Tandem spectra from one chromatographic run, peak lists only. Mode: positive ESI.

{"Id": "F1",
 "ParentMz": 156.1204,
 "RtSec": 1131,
 "mz": [59.0315, 65.9272, 75.0262, 77.0419, 86.0517, 87.0626, 93.0370, 105.0732, 112.9160, 115.0942, 133.1044],
 "intensity": [16, 3, 6, 32, 3, 16, 6, 100, 3, 5, 30]}

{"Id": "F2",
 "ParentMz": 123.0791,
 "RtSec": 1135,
 "mz": [81.0701, 82.0527, 105.9616, 123.0804],
 "intensity": [6, 100, 5, 60]}

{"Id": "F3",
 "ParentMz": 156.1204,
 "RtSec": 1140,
 "mz": [59.0314, 75.0260, 76.0442, 77.0418, 87.0626, 93.0367, 105.0732, 115.0941, 128.0891, 133.1044],
 "intensity": [17, 4, 2, 29, 4, 4, 100, 4, 3, 24]}

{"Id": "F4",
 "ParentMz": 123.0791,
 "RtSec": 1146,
 "mz": [81.0702, 82.0528, 123.0801],
 "intensity": [16, 100, 19]}

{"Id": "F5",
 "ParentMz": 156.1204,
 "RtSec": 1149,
 "mz": [59.0314, 62.9900, 75.0263, 77.0419, 81.0004, 87.0626, 93.0368, 98.0476, 100.0579, 105.0732, 115.0942, 121.0680, 123.0837, 128.0891, 133.1045, 156.1214],
 "intensity": [5, 5, 4, 41, 3, 6, 11, 1, 3, 100, 5, 1, 1, 11, 27, 5]}

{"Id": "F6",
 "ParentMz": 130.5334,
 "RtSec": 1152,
 "mz": [68.9936, 72.9373, 77.9989, 87.0042, 90.9481, 96.0094, 108.9584, 113.9639],
 "intensity": [3, 3, 29, 100, 2, 5, 2, 29]}

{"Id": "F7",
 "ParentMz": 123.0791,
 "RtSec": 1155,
 "mz": [81.0702, 82.0527, 123.0803],
 "intensity": [3, 100, 13]}

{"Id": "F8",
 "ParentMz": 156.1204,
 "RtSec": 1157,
 "mz": [54.8936, 59.0315, 60.9031, 69.0702, 75.0264, 77.0418, 87.0625, 93.0364, 105.0732, 115.0944, 128.0888, 133.1044],
 "intensity": [2, 18, 2, 3, 5, 30, 11, 5, 100, 3, 3, 26]}

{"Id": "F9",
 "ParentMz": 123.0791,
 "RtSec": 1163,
 "mz": [65.5620, 71.4468, 75.1370, 82.0529, 123.0805],
 "intensity": [11, 10, 11, 100, 72]}

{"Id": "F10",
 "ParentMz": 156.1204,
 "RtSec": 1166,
 "mz": [59.0315, 62.9899, 75.0264, 77.0419, 79.0211, 81.0005, 87.0625, 93.0368, 100.0577, 105.0732, 115.0941, 121.0682, 123.0836, 128.0893, 133.1046, 156.1208],
 "intensity": [7, 5, 5, 39, 2, 4, 7, 12, 3, 100, 5, 1, 2, 13, 27, 6]}

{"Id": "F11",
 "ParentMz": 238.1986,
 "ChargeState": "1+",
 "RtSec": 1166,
 "mz": [59.0315, 61.0109, 73.0469, 75.0262, 77.0418, 91.0574, 99.9856, 115.0939, 133.1044, 206.8290, 215.1834, 238.1993],
 "intensity": [23, 5, 19, 9, 9, 27, 5, 6, 100, 5, 42, 7]}

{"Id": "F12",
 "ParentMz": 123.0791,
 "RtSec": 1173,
 "mz": [52.3506, 53.2200, 61.8573, 72.5607, 73.7698, 82.0527, 83.6410, 123.0801],
 "intensity": [4, 5, 4, 5, 4, 100, 5, 11]}

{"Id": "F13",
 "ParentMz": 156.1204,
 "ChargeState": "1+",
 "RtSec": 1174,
 "mz": [59.0315, 62.9901, 75.0263, 77.0419, 81.0005, 87.0625, 93.0368, 98.0477, 100.0578, 105.0732, 110.0716, 115.0945, 121.0682, 123.0839, 128.0892, 133.1046, 139.0741, 156.1205],
 "intensity": [6, 4, 3, 34, 4, 6, 12, 6, 3, 100, 3, 6, 3, 2, 13, 25, 4, 3]}

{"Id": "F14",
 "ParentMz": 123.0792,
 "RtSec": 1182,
 "mz": [57.2113, 57.5306, 60.3675, 77.8428, 82.0527, 83.2868, 123.0810],
 "intensity": [1, 1, 1, 1, 100, 2, 12]}

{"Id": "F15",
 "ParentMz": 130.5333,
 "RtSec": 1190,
 "mz": [68.9936, 72.9373, 77.9989, 87.0042, 90.9477, 96.0097, 108.9587, 110.0202, 113.9639],
 "intensity": [4, 1, 27, 100, 1, 10, 1, 1, 32]}

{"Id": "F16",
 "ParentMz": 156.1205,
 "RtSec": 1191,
 "mz": [59.0316, 62.9898, 69.0453, 75.0264, 77.0418, 87.0626, 93.0369, 98.0473, 105.0732, 112.0868, 115.0939, 128.0891, 133.1046, 143.9196, 156.1211],
 "intensity": [11, 1, 1, 3, 36, 8, 8, 3, 100, 1, 3, 8, 33, 2, 2]}

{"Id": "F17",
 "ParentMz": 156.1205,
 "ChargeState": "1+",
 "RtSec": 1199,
 "mz": [59.0315, 62.9900, 75.0263, 77.0419, 81.0003, 87.0624, 93.0368, 96.9950, 98.0478, 100.0578, 105.0732, 110.0713, 115.0941, 121.0682, 128.0890, 133.1045, 139.0743, 156.1203],
 "intensity": [6, 5, 3, 35, 5, 7, 14, 1, 7, 3, 100, 1, 4, 1, 11, 29, 5, 3]}

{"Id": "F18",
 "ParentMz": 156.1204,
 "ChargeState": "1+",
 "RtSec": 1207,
 "mz": [58.0656, 59.0315, 62.9901, 69.0450, 75.0262, 77.0418, 79.0209, 81.0003, 87.0626, 93.0368, 98.0477, 100.0577, 105.0732, 110.0715, 114.0662, 115.0944, 121.0678, 123.0837, 128.0891, 133.1045, 139.0743, 156.1216],
 "intensity": [1, 8, 3, 1, 3, 39, 1, 3, 5, 12, 9, 3, 100, 3, 1, 4, 2, 1, 11, 27, 6, 3]}

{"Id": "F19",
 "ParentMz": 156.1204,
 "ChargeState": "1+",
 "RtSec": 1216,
 "mz": [52.9463, 59.0316, 77.0419, 87.0625, 93.0369, 105.0732, 115.0933, 133.1044],
 "intensity": [2, 13, 37, 5, 6, 100, 3, 27]}

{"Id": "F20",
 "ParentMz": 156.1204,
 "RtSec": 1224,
 "mz": [59.0315, 74.9714, 75.0261, 77.0419, 87.0624, 91.1061, 93.0369, 105.0733, 114.8620, 115.0942, 133.1046],
 "intensity": [21, 3, 4, 40, 4, 3, 7, 100, 3, 4, 29]}

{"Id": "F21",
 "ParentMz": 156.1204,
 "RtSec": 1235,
 "mz": [59.0316, 62.9902, 70.9359, 77.0419, 87.0627, 93.0369, 105.0732, 115.0942, 133.1046],
 "intensity": [13, 3, 3, 35, 6, 4, 100, 3, 22]}

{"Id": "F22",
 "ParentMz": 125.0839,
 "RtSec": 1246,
 "mz": [84.0446, 97.0769, 107.0064, 125.0824],
 "intensity": [100, 10, 10, 70]}

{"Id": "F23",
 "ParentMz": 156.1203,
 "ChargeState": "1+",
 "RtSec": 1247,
 "mz": [59.0315, 60.9307, 72.9022, 75.0261, 77.0419, 87.0626, 93.0368, 98.0476, 105.0732, 133.1047, 139.0742],
 "intensity": [17, 4, 4, 5, 45, 7, 8, 17, 100, 26, 4]}

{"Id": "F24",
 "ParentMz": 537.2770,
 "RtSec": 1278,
 "mz": [73.0470, 74.0465, 91.0575, 149.0451, 150.0448, 167.0555, 168.0549, 225.0429, 226.0435, 247.9337, 266.9991, 267.9992, 281.0502, 282.0529, 283.0313, 284.0307, 299.0621, 300.0627, 344.9765, 345.9773, 360.0301, 407.2129, 415.0367, 416.0370, 421.2295, 504.1079, 520.1393, 537.2765],
 "intensity": [44, 4, 41, 20, 4, 21, 4, 9, 3, 3, 11, 10, 4, 11, 13, 10, 52, 54, 5, 12, 5, 4, 3, 24, 9, 41, 36, 100]}

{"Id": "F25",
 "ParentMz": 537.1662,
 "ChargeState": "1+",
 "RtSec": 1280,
 "mz": [73.0470, 74.0503, 91.0576, 131.0459, 149.0454, 167.0559, 168.0552, 203.8686, 214.8665, 225.0428, 226.0439, 266.9997, 267.9991, 281.0489, 282.0537, 283.0303, 284.0311, 299.0615, 300.0626, 344.9784, 345.9782, 407.2128, 416.0361, 420.2285, 421.2311, 504.1081, 520.1409, 537.1674],
 "intensity": [66, 5, 51, 5, 20, 34, 7, 5, 5, 17, 6, 8, 11, 6, 8, 9, 10, 78, 70, 8, 17, 10, 37, 7, 6, 51, 46, 100]}

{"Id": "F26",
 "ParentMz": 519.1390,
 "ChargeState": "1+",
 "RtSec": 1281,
 "mz": [69.9687, 73.0471, 91.0575, 142.8786, 149.0446, 154.1909, 167.0558, 225.0434, 267.0008, 281.0512, 283.0316, 299.0613, 344.9772, 359.0291, 415.0360, 430.4660, 503.1062, 519.1394],
 "intensity": [4, 30, 66, 5, 21, 4, 38, 17, 29, 17, 6, 100, 28, 9, 31, 4, 39, 8]}

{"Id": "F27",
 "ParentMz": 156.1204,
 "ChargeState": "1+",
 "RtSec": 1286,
 "mz": [56.0500, 57.0214, 58.0659, 59.0314, 62.9900, 69.0450, 75.0264, 77.0419, 81.0004, 87.0625, 93.0369, 98.0477, 100.0581, 105.0732, 110.0715, 115.0945, 128.0892, 133.1045, 139.0740, 146.8899, 156.1207],
 "intensity": [1, 1, 1, 7, 4, 2, 2, 35, 5, 7, 11, 10, 2, 100, 4, 3, 12, 31, 4, 1, 5]}

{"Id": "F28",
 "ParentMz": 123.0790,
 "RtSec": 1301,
 "mz": [76.0153, 81.0700, 82.0527, 108.0686],
 "intensity": [2, 3, 100, 2]}

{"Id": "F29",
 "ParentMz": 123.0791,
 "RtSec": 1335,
 "mz": [50.6002, 69.8748, 77.4424, 82.0527, 95.4985, 114.1715],
 "intensity": [10, 11, 10, 100, 10, 10]}

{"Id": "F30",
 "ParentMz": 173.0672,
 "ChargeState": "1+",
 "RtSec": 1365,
 "mz": [80.9928, 82.0140, 99.0037, 100.0245, 100.1121, 104.0087, 108.9875, 118.0346, 122.0195, 123.0405, 132.0037, 141.0512, 150.0141],
 "intensity": [5, 81, 6, 100, 3, 3, 4, 19, 39, 16, 11, 4, 47]}

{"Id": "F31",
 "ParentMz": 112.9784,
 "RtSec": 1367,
 "mz": [71.9519, 80.9956, 90.0009, 99.0061, 107.8560],
 "intensity": [5, 13, 100, 51, 3]}

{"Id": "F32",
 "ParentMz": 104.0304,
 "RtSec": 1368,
 "mz": [57.9345, 60.9580, 72.0091, 81.0145, 83.0077, 90.0198],
 "intensity": [3, 100, 8, 32, 3, 25]}

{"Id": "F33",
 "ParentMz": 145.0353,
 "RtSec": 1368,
 "mz": [60.9579, 60.9868, 62.9294, 72.0091, 78.9972, 80.9396, 80.9928, 81.0145, 90.0198, 97.0079, 99.0034, 100.1123, 103.9556, 104.0087, 120.9651, 121.9663, 122.0194, 131.9624, 145.0356],
 "intensity": [5, 6, 31, 5, 10, 2, 4, 13, 6, 9, 5, 2, 4, 6, 1, 68, 100, 2, 5]}

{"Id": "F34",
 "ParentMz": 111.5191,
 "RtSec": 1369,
 "mz": [57.9353, 67.9902, 70.9914, 78.9993, 88.0044, 89.0021, 97.0096, 98.0074, 100.0110],
 "intensity": [6, 17, 4, 5, 93, 100, 32, 32, 40]}

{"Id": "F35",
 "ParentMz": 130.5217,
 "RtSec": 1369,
 "mz": [67.9351, 68.9937, 72.9374, 76.0016, 77.9988, 85.0070, 87.0042, 90.9479, 94.0123, 96.0094, 108.9586, 113.9639, 126.9722, 128.9515],
 "intensity": [10, 2, 4, 4, 28, 27, 100, 4, 4, 7, 3, 37, 14, 1]}

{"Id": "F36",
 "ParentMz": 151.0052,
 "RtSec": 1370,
 "mz": [68.9524, 68.9824, 69.0104, 82.0141, 83.8721, 86.9928, 93.9004, 100.0246, 105.0035, 110.0088, 113.9634, 118.0352, 128.0195, 140.9636, 146.0302],
 "intensity": [59, 36, 3, 42, 3, 51, 4, 55, 29, 16, 3, 13, 100, 4, 17]}

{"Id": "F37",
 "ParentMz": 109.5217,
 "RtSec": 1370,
 "mz": [56.9874, 65.9924, 68.9935, 71.9405, 74.9978, 77.9990, 84.0030, 87.0042, 96.0095, 98.0134],
 "intensity": [3, 23, 3, 6, 52, 27, 12, 100, 3, 4]}

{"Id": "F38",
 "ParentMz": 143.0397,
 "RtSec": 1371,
 "mz": [56.9652, 61.0075, 70.0128, 78.9972, 79.0180, 88.0233, 97.0078, 120.0238],
 "intensity": [35, 7, 39, 2, 100, 29, 1, 3]}

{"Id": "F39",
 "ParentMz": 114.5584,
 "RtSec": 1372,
 "mz": [53.0187, 58.9982, 62.0240, 71.0293, 80.0345, 82.0139, 100.0245],
 "intensity": [2, 2, 14, 100, 12, 3, 3]}

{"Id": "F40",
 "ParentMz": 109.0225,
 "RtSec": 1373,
 "mz": [67.9964, 70.9422, 74.9978, 77.0013, 86.0065, 88.9525, 95.0118],
 "intensity": [3, 3, 4, 24, 100, 3, 11]}

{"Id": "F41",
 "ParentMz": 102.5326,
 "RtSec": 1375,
 "mz": [51.9222, 56.9652, 59.0065, 64.9988, 68.0118, 70.9858, 79.0181, 88.0234],
 "intensity": [2, 100, 5, 3, 12, 2, 18, 5]}

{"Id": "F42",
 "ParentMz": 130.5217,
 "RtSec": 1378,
 "mz": [67.9351, 68.9936, 72.9372, 77.9989, 85.0070, 87.0042, 90.9479, 96.0095, 108.9584, 113.9639, 126.9721],
 "intensity": [1, 4, 4, 31, 5, 100, 3, 7, 2, 33, 2]}

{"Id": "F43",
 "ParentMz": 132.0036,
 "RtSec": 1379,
 "mz": [57.9352, 69.9939, 72.9374, 73.0286, 77.0129, 78.9992, 79.9967, 80.9928, 88.0044, 89.0020, 90.9478, 91.0052, 97.0096, 98.0074, 99.0034, 100.0145, 106.0147, 108.9586, 111.0203, 112.0179, 113.9636, 115.9642, 116.9605, 116.9663, 116.9720, 117.9595, 118.9676, 122.0193],
 "intensity": [5, 2, 4, 4, 2, 11, 5, 2, 100, 46, 4, 3, 43, 22, 20, 23, 2, 2, 4, 4, 4, 39, 1, 3, 7, 12, 5, 37]}

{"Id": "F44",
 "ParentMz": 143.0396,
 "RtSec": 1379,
 "mz": [56.9652, 61.0074, 70.0127, 79.0180, 88.0233, 97.0077, 102.0341, 120.0237],
 "intensity": [30, 6, 37, 100, 23, 3, 2, 5]}

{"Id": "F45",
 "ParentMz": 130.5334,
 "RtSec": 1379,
 "mz": [67.9350, 68.9935, 72.9372, 77.9989, 85.0070, 87.0042, 90.9479, 96.0094, 108.9584, 113.9639, 126.9719],
 "intensity": [1, 4, 3, 30, 4, 100, 3, 7, 2, 33, 2]}

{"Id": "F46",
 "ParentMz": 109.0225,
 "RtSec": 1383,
 "mz": [50.9714, 70.9419, 77.0012, 86.0066, 95.0119],
 "intensity": [2, 3, 31, 100, 6]}

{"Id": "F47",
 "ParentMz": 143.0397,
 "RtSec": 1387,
 "mz": [56.9652, 61.0075, 70.0128, 79.0180, 88.0233, 97.0078, 102.0339, 120.0237],
 "intensity": [31, 7, 41, 100, 20, 3, 3, 5]}

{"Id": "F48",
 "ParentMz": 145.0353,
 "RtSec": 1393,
 "mz": [60.9868, 62.9293, 78.9971, 80.9928, 81.0145, 90.0198, 97.0078, 99.0034, 104.0087, 121.9664, 122.0194, 145.0354],
 "intensity": [7, 5, 9, 5, 4, 1, 11, 4, 7, 13, 100, 4]}

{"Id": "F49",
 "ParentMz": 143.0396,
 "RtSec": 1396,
 "mz": [56.9652, 61.0073, 70.0128, 79.0180, 88.0233, 120.0239],
 "intensity": [33, 6, 34, 100, 32, 3]}

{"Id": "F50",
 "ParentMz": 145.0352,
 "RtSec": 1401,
 "mz": [60.9580, 60.9868, 62.9294, 72.0090, 78.9971, 80.9930, 81.0144, 90.0199, 97.0077, 99.0034, 102.0125, 104.0086, 121.9664, 122.0194, 145.0354],
 "intensity": [1, 6, 8, 2, 10, 4, 5, 1, 9, 4, 1, 6, 15, 100, 4]}

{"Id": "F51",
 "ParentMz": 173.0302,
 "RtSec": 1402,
 "mz": [55.9348, 71.9295, 78.9971, 80.9928, 89.9400, 97.0077, 99.0034, 104.0087, 107.9506, 122.0194, 125.9611, 126.9982, 130.9668, 131.9681, 132.0036, 145.0353, 148.9773, 149.9798, 150.0143, 173.0303],
 "intensity": [1, 1, 3, 5, 3, 6, 31, 6, 5, 78, 3, 3, 1, 4, 22, 5, 5, 7, 100, 10]}

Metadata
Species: Camellia sinensis
Mass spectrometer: Thermo Q-Exactive Focus
Preparation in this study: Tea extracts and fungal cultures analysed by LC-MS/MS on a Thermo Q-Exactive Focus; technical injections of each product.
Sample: time: 2 years storage; factory: Anhui Huangshan Qimen County Sunyi Shunan Tea Factory; treatment: Keemum an tea; material: dark tea leaves
Study: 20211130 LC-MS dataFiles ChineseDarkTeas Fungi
